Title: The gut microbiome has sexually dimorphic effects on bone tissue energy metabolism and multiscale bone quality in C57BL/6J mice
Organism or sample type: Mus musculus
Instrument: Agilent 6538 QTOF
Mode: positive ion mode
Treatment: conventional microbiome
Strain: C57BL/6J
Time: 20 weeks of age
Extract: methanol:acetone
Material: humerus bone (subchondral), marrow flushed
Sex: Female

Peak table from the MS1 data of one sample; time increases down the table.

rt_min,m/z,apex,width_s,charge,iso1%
23.02,462.862,2.1e3,12,-,-
23.05,146.978,2.9e3,12,-,-
23.05,922.801,2.6e3,20,-,-
23.07,331.204,2.7e3,18,-,-
23.09,176.062,2.9e3,26,-,-
23.12,305.154,6.0e3,33,-,-
23.12,818.770,2.7e3,53,-,-
23.12,124.198,1.8e3,7,-,-
23.14,734.812,2.9e3,42,-,-
23.14,124.229,2.0e3,8,-,-
23.16,134.016,3.5e3,29,-,-
23.16,682.794,3.1e3,20,-,-
23.16,802.797,3.0e3,46,-,-
23.18,162.992,3.8e3,38,-,-
23.18,750.783,3.0e3,64,-,-
23.21,474.934,2.4e3,14,-,-
23.23,558.852,3.1e3,67,-,-
23.25,938.769,3.1e3,94,-,-
23.25,567.882,2.3e3,15,-,-
23.27,295.147,2.8e3,90,-,-
23.30,305.148,5.5e3,10,-,-
23.32,626.838,3.4e3,69,-,-
23.32,490.861,3.2e3,48,-,-
23.32,546.823,2.4e3,8,-,-
23.34,135.102,3.4e3,16,-,-
23.34,966.771,2.6e3,65,-,-
23.39,447.894,3.4e3,40,-,-
23.39,389.243,2.8e3,22,-,-
23.41,139.100,6.6e3,25,-,-
23.43,694.824,3.7e3,123,-,-
23.43,289.119,3.0e3,89,-,-
23.46,128.140,2.9e3,7,-,-
23.48,305.154,5.5e3,16,-,-
23.50,162.996,3.8e3,10,-,-
23.50,870.783,3.2e3,98,-,-
23.50,786.826,3.1e3,53,-,-
23.50,990.786,2.6e3,74,-,-
23.52,839.831,3.2e3,84,-,-
23.52,1016.790,3.0e3,84,-,-
23.52,635.874,2.4e3,8,-,-
23.52,567.882,2.3e3,7,-,-
23.57,923.804,2.8e3,112,-,-
23.59,336.925,7.3e3,35,-,-
23.59,146.978,3.7e3,29,-,-
23.59,1168.732,3.6e3,97,-,-
23.59,133.956,3.0e3,18,-,-
23.59,907.817,2.8e3,46,-,-
23.59,1152.760,2.7e3,30,-,-
23.59,1111.782,2.3e3,29,-,-
23.62,404.912,6.3e3,33,-,-
23.62,830.796,3.2e3,93,-,-
23.64,404.905,6.3e3,14,-,-
23.64,964.773,6.2e3,87,-,-
23.64,812.830,4.8e3,86,-,-
23.64,762.809,3.7e3,116,-,-
23.64,1314.731,3.4e3,52,-,-
23.64,975.802,3.1e3,8,-,-
23.64,1084.776,2.8e3,61,-,-
23.64,1074.742,2.2e3,56,-,-
23.66,1246.745,4.8e3,56,-,-
23.66,854.815,3.5e3,75,-,-
23.66,898.784,3.1e3,90,-,-
23.66,298.022,2.4e3,11,-,-
23.68,437.190,3.9e3,19,-,-
23.68,1236.720,3.7e3,82,-,-
23.68,1382.720,3.2e3,52,-,-
23.68,802.797,2.2e3,10,-,-
23.68,1058.770,2.1e3,12,-,-
23.71,771.845,2.7e3,65,-,-
23.71,922.799,2.6e3,46,-,-
23.75,1178.759,6.0e3,59,-,-
23.75,1032.760,4.7e3,67,-,-
23.75,880.816,4.5e3,79,-,-
23.75,1100.747,4.2e3,84,-,-
23.75,124.160,3.1e3,35,-,-
23.75,651.855,2.6e3,49,-,-
23.75,116.102,2.5e3,7,-,-
23.77,431.913,3.3e3,79,-,-
23.80,139.104,6.6e3,46,-,-
23.80,744.839,6.4e3,104,-,-
23.80,139.117,4.0e3,95,-,-
23.80,719.843,3.0e3,95,-,-
23.80,474.934,2.3e3,12,-,-
23.82,896.785,7.1e3,95,-,-
23.82,948.803,4.0e3,84,-,-
23.82,567.882,3.0e3,15,-,-
23.82,666.822,2.5e3,14,-,-
23.84,305.154,5.9e3,71,-,-
23.84,991.791,2.4e3,71,-,-
23.89,133.956,3.1e3,26,-,-
23.89,447.901,2.7e3,23,-,-
23.91,515.882,2.4e3,16,-,-
23.93,389.243,2.6e3,25,-,-
23.98,437.183,5.1e3,48,-,-
23.98,245.133,2.2e3,22,-,-
24.05,490.861,2.6e3,18,-,-
24.05,854.809,2.1e3,31,-,-
24.07,499.894,2.3e3,18,-,-
24.07,567.882,2.3e3,25,-,-
24.09,284.907,2.2e3,16,-,-
24.21,556.848,6.1e3,18,-,-
24.21,126.969,3.6e3,56,-,-
24.21,515.882,2.3e3,25,-,-
24.23,598.842,2.0e3,12,-,-
24.25,542.919,2.1e3,11,-,-
24.25,268.257,2.0e3,10,-,-
24.27,104.954,3.3e3,12,-,-
24.27,255.054,2.2e3,10,-,-
24.30,447.894,2.5e3,20,-,-
24.32,922.795,1.8e3,12,-,-
24.34,404.912,3.8e3,31,-,-
24.36,162.996,5.7e3,12,-,-
24.36,331.204,2.5e3,22,-,-
24.39,870.778,2.1e3,16,-,-
24.46,162.992,5.6e3,27,-,-
24.46,422.875,2.8e3,20,-,-
24.46,133.956,2.5e3,19,-,-
24.46,284.907,2.1e3,11,-,-
24.46,703.855,1.9e3,7,-,-
24.46,542.919,1.8e3,8,-,-
24.48,217.077,1.8e3,12,-,-
24.52,139.100,4.6e3,12,-,-
24.52,556.848,4.2e3,7,-,-
24.52,231.053,3.1e3,12,-,-
24.52,474.934,2.5e3,46,-,-
24.55,171.182,2.3e3,14,-,-
24.57,126.973,3.1e3,20,-,-
24.59,291.116,2.4e3,15,-,-
24.59,252.965,2.3e3,10,-,-
24.59,160.031,2.1e3,10,-,-
24.59,1168.737,1.4e3,11,-,-
24.61,336.925,3.6e3,15,-,-
24.64,104.012,1.4e3,10,-,-
24.68,651.855,2.0e3,14,-,-
24.70,938.764,1.5e3,18,-,-
24.80,139.104,4.1e3,15,-,-
